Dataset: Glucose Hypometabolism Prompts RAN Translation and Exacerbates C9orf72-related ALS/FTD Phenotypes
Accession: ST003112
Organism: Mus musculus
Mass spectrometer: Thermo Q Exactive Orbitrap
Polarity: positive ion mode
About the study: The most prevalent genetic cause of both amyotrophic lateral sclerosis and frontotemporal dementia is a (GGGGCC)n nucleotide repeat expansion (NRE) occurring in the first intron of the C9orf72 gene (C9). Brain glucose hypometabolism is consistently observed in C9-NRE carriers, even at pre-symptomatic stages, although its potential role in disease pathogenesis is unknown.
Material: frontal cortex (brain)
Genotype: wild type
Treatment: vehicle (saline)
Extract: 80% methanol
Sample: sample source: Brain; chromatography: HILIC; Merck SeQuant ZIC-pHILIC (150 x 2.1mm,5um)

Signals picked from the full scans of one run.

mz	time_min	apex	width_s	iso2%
187.107	5.98	2.7e4	24	-
370.034	5.98	2.7e4	6	-
343.143	5.98	2.6e4	8	-
231.133	5.98	2.5e4	20	-
268.083	5.98	2.5e4	14	-
181.052	5.98	2.5e4	10	-
270.147	6.00	1.1e5	13	-
190.179	6.00	5.9e4	18	-
555.090	6.00	4.8e4	14	-
159.091	6.00	3.5e4	20	-
334.141	6.00	3.3e4	9	-
351.039	6.00	3.0e4	11	-
316.185	6.00	2.9e4	9	-
257.148	6.00	2.9e4	22	-
275.102	6.00	2.9e4	9	-
181.096	6.00	2.5e4	29	-
289.039	6.02	3.0e5	19	-
148.111	6.02	1.3e5	22	-
305.013	6.02	5.9e4	19	-
175.118	6.02	4.9e4	14	-
367.090	6.02	4.7e4	5	-
325.016	6.02	4.4e4	17	-
215.117	6.02	3.9e4	22	-
478.145	6.02	3.2e4	9	-
302.173	6.02	3.1e4	27	-
257.098	6.02	3.0e4	17	-
185.128	6.02	2.6e4	22	-
161.117	6.02	2.5e4	39	-
215.138	6.04	2.4e5	15	-
189.123	6.04	1.7e5	11	-
190.107	6.04	9.2e4	18	-
103.086	6.04	8.1e4	27	-
174.112	6.04	7.2e4	19	-
200.106	6.04	6.6e4	23	-
322.105	6.04	6.5e4	10	-
327.114	6.04	6.5e4	13	-
269.159	6.04	6.4e4	16	-
307.017	6.04	6.3e4	10	-
153.138	6.04	5.3e4	23	-
269.148	6.04	4.3e4	15	-
251.051	6.04	4.2e4	11	-
147.076	6.04	4.0e4	22	-
160.096	6.04	3.4e4	22	-
147.113	6.04	3.3e4	32	-
153.102	6.04	3.2e4	70	-
405.198	6.04	2.7e4	13	-
269.061	6.06	2.7e5	13	-
255.080	6.06	1.2e5	10	-
189.072	6.06	1.1e5	10	-
368.135	6.06	8.4e4	11	-
142.086	6.06	5.8e4	27	-
132.076	6.06	5.6e4	23	-
298.113	6.06	5.5e4	13	-
252.035	6.06	3.7e4	10	-
243.169	6.06	3.3e4	11	-
167.125	6.08	1.3e5	36	-
215.069	6.08	1.2e5	9	-
241.101	6.08	2.9e4	13	-
276.179	6.10	1.2e5	14	-
132.065	6.10	8.9e4	15	-
134.117	6.10	4.4e4	14	-
315.101	6.10	4.2e4	8	-
286.175	6.10	4.0e4	15	-
232.048	6.10	4.0e4	10	-
183.112	6.10	3.2e4	45	-
202.179	6.10	2.9e4	29	-
112.039	6.10	2.6e4	40	-
138.042	6.12	4.9e5	5	-
121.039	6.12	2.3e5	10	-
404.141	6.12	1.6e5	11	-
231.169	6.12	9.6e4	13	-
143.092	6.12	6.7e4	10	-
157.097	6.12	4.4e4	31	-
200.127	6.12	3.9e4	20	-
89.071	6.12	3.8e4	13	-
194.102	6.12	3.3e4	8	-
193.133	6.12	3.2e4	29	-
144.927	6.12	2.6e4	10	-
250.103	6.15	4.5e5	14	-
310.146	6.15	4.1e5	9	-
309.150	6.15	2.1e5	9	-
210.113	6.15	1.5e5	10	-
314.086	6.15	1.5e5	10	-
209.077	6.15	1.4e5	8	-
137.036	6.15	1.2e5	11	-
239.101	6.15	1.0e5	8	-
313.090	6.15	7.2e4	10	-
414.119	6.15	5.9e4	9	-
226.127	6.15	5.1e4	10	-
351.172	6.15	4.9e4	8	-
413.123	6.15	4.8e4	6	-
193.087	6.15	4.7e4	10	-
171.076	6.15	4.6e4	83	-
272.099	6.15	4.5e4	8	-
260.159	6.15	4.3e4	16	-
127.111	6.15	3.9e4	14	-
293.120	6.15	3.8e4	8	-
308.153	6.15	3.7e4	6	-
209.117	6.15	3.3e4	8	-
237.051	6.15	3.0e4	8	-
350.176	6.15	3.0e4	6	-
239.993	6.15	2.8e4	6	-
184.107	6.15	2.5e4	27	-
138.102	6.17	5.5e4	13	-
137.032	6.17	5.5e4	13	-
259.164	6.17	5.2e4	10	-
266.174	6.17	3.0e4	32	-
128.081	6.17	3.0e4	29	-
280.128	6.17	2.9e4	8	-
140.081	6.17	2.7e4	75	-
176.164	6.19	8.9e4	20	-
167.081	6.19	8.5e4	36	-
209.101	6.19	8.2e4	9	-
160.061	6.19	7.8e4	11	-
307.150	6.19	6.1e4	15	-
219.133	6.19	6.1e4	23	-
244.132	6.19	5.8e4	19	-
212.083	6.19	3.6e4	31	-
143.117	6.19	3.5e4	28	-
165.110	6.19	3.3e4	15	-
135.055	6.19	3.3e4	67	-
232.168	6.19	2.7e4	6	-
224.185	6.19	2.6e4	27	-
74.096	6.21	3.8e5	90	-
88.075	6.21	3.3e5	14	-
160.024	6.21	2.2e5	15	-
155.081	6.21	9.9e4	84	-
202.991	6.21	8.8e4	20	-
174.091	6.21	8.4e4	23	-
175.998	6.21	7.7e4	14	-
119.035	6.21	5.9e4	11	-
176.127	6.21	5.4e4	24	-
146.080	6.21	5.2e4	65	-
144.065	6.21	4.6e4	85	-
145.097	6.21	4.0e4	28	-
274.080	6.21	3.4e4	5	-
392.095	6.21	3.1e4	15	-
179.069	6.21	2.8e4	10	-
611.181	6.21	2.7e4	18	-
203.117	6.21	2.6e4	8	-
234.132	6.21	2.5e4	28	-
311.039	6.23	4.4e5	13	7
154.072	6.23	3.2e5	14	-
252.144	6.23	1.2e5	14	-
296.062	6.23	1.2e5	11	-
201.050	6.23	8.3e4	14	-
371.050	6.23	5.3e4	11	-
224.113	6.23	4.5e4	10	-
187.180	6.23	3.0e4	51	-
225.071	6.23	2.8e4	11	-
323.159	6.23	2.7e4	15	-
95.060	6.25	5.0e5	26	-
164.106	6.25	3.4e5	22	-
99.055	6.25	2.0e5	13	-
180.101	6.25	1.9e5	28	-
222.035	6.25	1.5e5	15	-
231.083	6.25	7.2e4	10	-
247.095	6.25	4.5e4	32	-
167.117	6.25	3.5e4	60	-
224.037	6.25	3.1e4	8	-
137.030	6.25	2.6e4	8	-
199.180	6.27	2.8e5	30	-
317.047	6.27	1.7e5	10	-
222.148	6.27	1.2e5	44	-
159.022	6.27	1.0e5	6	-
159.034	6.27	8.7e4	14	-
339.028	6.27	8.5e4	14	-
211.151	6.27	8.3e4	40	-
364.134	6.27	5.2e4	14	-
370.114	6.27	4.7e4	11	-
145.133	6.27	2.8e4	24	-
383.133	6.27	2.5e4	8	-
166.051	6.27	2.5e4	34	-
122.096	6.29	3.1e5	29	-
196.983	6.29	1.5e5	17	-
276.039	6.29	6.4e4	17	-
137.028	6.29	4.0e4	13	-
453.084	6.29	3.9e4	8	-
355.002	6.31	2.5e4	8	-
208.132	6.33	1.8e5	32	-
186.091	6.33	1.2e5	19	-
165.137	6.33	2.7e4	13	-
178.085	6.36	5.2e4	15	-
127.122	6.38	2.7e5	17	-
240.133	6.38	5.1e4	10	-
131.117	6.38	3.6e4	20	-
218.965	6.38	3.3e4	18	-
134.059	6.38	2.9e4	27	-
122.096	6.40	4.9e5	16	-
165.102	6.40	2.9e5	18	-
112.050	6.40	2.5e5	24	-
121.071	6.40	1.4e5	13	-
228.097	6.40	1.3e5	22	-
176.139	6.40	8.5e4	22	-
286.150	6.40	7.8e4	16	-
250.079	6.40	5.7e4	16	-
262.200	6.40	3.9e4	14	-
178.114	6.40	2.9e4	14	-
179.125	6.42	4.6e5	35	-
241.060	6.42	1.4e5	19	-
